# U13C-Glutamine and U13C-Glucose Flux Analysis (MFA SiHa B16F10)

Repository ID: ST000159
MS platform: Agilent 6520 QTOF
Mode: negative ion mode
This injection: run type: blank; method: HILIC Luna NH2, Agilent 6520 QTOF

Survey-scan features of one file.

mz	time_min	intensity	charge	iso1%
611.788	22.29	9.4e2	-	-
538.947	22.29	8.6e2	-	-
436.972	22.31	1.7e3	-	-
624.819	22.31	1.1e3	1	37
562.826	22.31	9.7e2	-	-
690.763	22.31	8.8e2	-	-
595.794	22.32	1.8e3	-	-
134.972	22.32	1.3e3	-	-
561.814	22.32	1.2e3	-	-
726.789	22.32	1.0e3	-	-
664.777	22.32	7.7e2	-	-
400.861	22.34	1.3e3	-	-
459.828	22.36	1.1e3	-	-
459.313	22.36	8.7e2	-	-
177.896	22.36	8.5e2	-	-
254.956	22.36	7.5e2	-	-
208.070	22.37	1.1e3	-	-
376.860	22.37	9.0e2	-	-
417.871	22.37	8.3e2	-	-
340.980	22.37	7.6e2	-	-
576.828	22.39	9.0e2	-	-
120.037	22.41	8.3e2	-	-
434.293	22.41	7.8e2	-	-
727.794	22.41	7.6e2	-	-
255.231	22.42	8.7e2	-	-
432.263	22.46	1.1e3	-	-
362.899	22.46	1.0e3	-	-
248.974	22.46	9.9e2	-	-
261.127	22.46	8.2e2	-	-
330.904	22.46	7.7e2	-	-
718.757	22.46	7.4e2	-	-
192.909	22.47	1.7e3	-	-
195.031	22.47	1.5e3	-	-
484.879	22.47	8.2e2	-	-
438.890	22.47	8.2e2	-	-
631.794	22.47	7.4e2	-	-
598.820	22.49	1.3e3	-	-
400.865	22.49	1.2e3	-	-
498.856	22.49	7.8e2	-	-
317.892	22.51	1.2e3	-	-
